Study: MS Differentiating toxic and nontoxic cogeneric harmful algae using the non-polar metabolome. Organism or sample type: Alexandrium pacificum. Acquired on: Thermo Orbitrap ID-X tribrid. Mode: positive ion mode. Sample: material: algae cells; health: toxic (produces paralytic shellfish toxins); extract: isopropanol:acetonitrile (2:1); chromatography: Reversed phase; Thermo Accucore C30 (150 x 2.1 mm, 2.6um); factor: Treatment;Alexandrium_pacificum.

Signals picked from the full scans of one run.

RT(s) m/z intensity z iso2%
446 948.765 8.5e5 1 -
446 1768.367 8.3e5 1 106
446 997.805 7.1e5 - -
447 852.708 4.6e6 1 18
447 1813.427 3.2e6 1 69
447 1787.413 2.1e6 1 -
447 969.774 1.8e6 1 -
447 896.770 1.3e6 1 -
447 810.734 1.3e6 1 -
447 1818.383 1.1e6 1 44
447 912.656 8.7e5 - -
447 1863.443 8.6e5 1 88
447 1837.429 8.6e5 1 -
447 335.258 7.5e5 - -
447 1811.413 7.4e5 1 -
447 1792.368 7.3e5 1 93
447 595.472 6.7e5 - -
447 931.752 6.5e5 - -
447 1216.387 6.4e5 1 75
447 1487.200 5.7e5 1 -
447 826.692 4.6e6 1 20
447 999.820 3.8e6 - -
447 972.801 3.0e6 1 -
447 938.781 2.2e6 1 -
447 958.786 2.2e6 1 -
447 782.724 1.1e6 1 -
447 898.786 9.0e5 - -
447 1377.383 8.0e5 1 -
447 1432.141 7.2e5 - -
447 996.801 6.0e5 - -
448 945.694 3.6e6 - -
448 866.781 2.2e6 1 21
448 1037.836 2.1e6 - -
448 892.796 1.5e6 1 -
448 1050.849 1.4e6 - -
448 988.824 1.1e6 - -
448 173.448 9.1e5 - -
448 1817.446 6.2e5 - -
449 810.697 1.2e6 1 -
449 1018.786 3.8e6 1 29
449 1544.093 2.0e6 1 55
449 808.739 1.2e6 1 -
449 822.755 7.5e5 - -
449 836.713 5.9e5 - -
449 1866.459 5.8e5 1 -
450 786.734 3.6e6 1 15
450 873.839 2.8e6 1 18
450 1062.849 2.6e6 1 32
450 898.786 2.2e6 1 -
450 887.854 2.1e6 1 17
450 1076.864 1.7e6 1 33
450 940.797 1.5e6 1 -
450 819.648 1.4e6 1 -
450 1106.838 1.1e6 1 -
450 1431.000 9.7e5 1 57
450 792.687 7.6e5 1 -
450 764.677 3.1e6 1 -
450 997.726 1.9e6 1 31
450 842.724 8.7e5 1 -
450 834.755 5.9e5 1 -
451 734.588 8.3e5 1 -
451 897.695 1.7e6 - -
451 1591.175 6.0e5 1 -
452 937.870 4.6e6 1 26
452 962.817 4.4e6 - -
452 976.833 2.9e6 1 -
452 922.786 1.3e6 1 -
452 1747.387 5.7e5 - -
452 974.875 5.6e5 1 -
452 1771.387 1.1e6 - -
452 960.859 8.3e5 1 -
452 1847.418 7.2e5 - -
452 1770.383 5.8e5 - -
453 890.781 2.9e6 1 -
453 1765.428 2.4e6 1 84
453 1444.062 1.8e6 1 54
453 1815.444 1.8e6 1 92
453 1791.443 1.6e6 1 71
453 1014.839 1.6e6 - -
453 948.859 8.4e5 1 -
453 949.717 8.3e5 - -
453 1228.969 5.7e5 1 -
453 864.766 4.6e6 1 -
453 1027.852 2.8e6 1 -
453 1715.412 1.3e6 1 -
453 1841.459 1.1e6 1 89
453 173.449 1.1e6 - -
453 972.802 9.5e5 - -
453 1820.399 7.2e5 1 -
454 1689.397 2.6e6 1 72
454 1470.077 2.6e6 1 44
454 1044.802 1.5e6 1 35
454 934.843 1.2e6 1 -
454 1694.352 1.0e6 1 66
454 841.769 6.1e5 - -
455 848.734 2.1e6 1 -
455 980.770 1.6e6 1 34
455 846.754 1.4e6 1 -
455 1588.353 1.3e6 - -
455 1452.403 7.3e5 1 -
455 1721.371 6.4e5 - -
455 904.739 4.1e6 1 19
455 818.724 3.4e6 1 25
455 898.786 2.8e6 1 -
455 1613.366 2.4e6 1 65
455 1739.413 1.8e6 1 99
455 1563.350 1.3e6 1 84
455 1745.371 9.0e5 - -
455 1475.200 8.3e5 1 79
455 1668.336 7.4e5 1 -
455 1587.350 7.0e5 - -
455 1637.366 6.9e5 1 -
455 1713.398 6.8e5 1 -
455 882.754 6.0e5 - -
456 884.770 4.3e6 1 15
456 954.754 3.0e6 1 -
456 898.750 2.6e6 1 -
456 1663.382 2.1e6 1 83
456 828.708 2.1e6 - -
456 1639.380 1.5e6 1 -
456 896.770 1.1e6 1 -
456 1108.854 9.6e5 1 -
456 1618.321 8.4e5 1 -
456 545.457 7.7e5 - -
456 1569.309 7.4e5 - -
456 839.755 7.2e5 - -
456 869.742 2.5e6 1 31
456 802.692 2.4e6 1 -
456 819.648 1.8e6 1 -
456 726.661 1.0e6 1 -
456 812.734 8.9e5 1 -
456 1644.335 5.7e5 1 54
457 995.789 1.6e6 1 -
457 1407.137 1.4e6 1 54
457 921.771 1.4e6 - -
457 1433.153 3.3e6 1 53
457 900.744 2.5e6 1 -
457 927.819 2.4e6 - -
457 752.677 7.5e5 - -
457 867.784 7.2e5 - -
457 753.680 6.0e5 - -
458 823.823 3.3e6 1 13
458 837.839 2.5e6 1 14
458 1459.169 1.8e6 1 61
458 948.801 1.7e6 1 -
458 829.711 1.2e6 - -
458 736.718 4.1e6 1 16
458 920.771 3.0e6 1 30
458 1515.232 1.3e6 1 60
458 1520.093 8.7e5 1 77
459 1052.864 4.1e6 1 34
459 1817.460 2.6e6 1 87
459 1768.448 2.5e6 - -
459 1844.479 2.2e6 1 -
459 1489.216 2.1e6 1 53
459 1867.476 1.9e6 1 74
459 1742.431 1.3e6 - -
459 1843.475 1.2e6 - -
459 1791.444 1.2e6 - -
459 1893.491 1.1e6 1 -
459 975.732 9.2e5 - -
459 997.805 9.0e5 - -
459 1772.399 7.8e5 1 -
459 1797.404 5.9e5 1 76
460 1020.802 1.3e6 - -
460 778.692 1.1e6 - -
460 998.817 1.0e6 - -
460 1822.415 7.1e5 1 -
460 458.420 5.7e5 - -
460 1497.096 2.5e6 1 15
460 878.724 2.4e6 - -
460 1120.833 1.6e6 1 47
460 1496.093 1.6e6 - -
460 1132.854 1.5e6 1 -
460 930.755 1.3e6 - -
460 1455.033 1.1e6 1 63
461 1458.078 1.5e6 1 53
461 772.649 1.5e6 1 -
461 812.713 7.8e5 1 -
461 1364.424 5.5e5 1 -
461 1498.410 3.9e6 1 -
461 854.724 2.5e6 - -
461 1484.093 9.0e5 1 80
461 779.696 6.9e5 - -
462 821.663 4.0e6 1 16
462 847.679 2.8e6 1 21
462 845.733 2.5e6 1 -
462 1546.108 1.2e6 1 -
462 890.781 1.1e6 - -
462 1615.382 8.6e5 1 93
462 875.854 7.7e5 1 -
462 874.750 6.2e5 - -
462 875.752 6.1e5 - -
462 1667.412 1.9e6 1 69
462 1572.124 1.6e6 1 73
462 1038.885 1.0e6 1 -
462 788.750 1.0e6 - -
462 872.770 6.6e5 - -
462 873.774 6.2e5 - -
462 1722.384 5.8e5 1 73
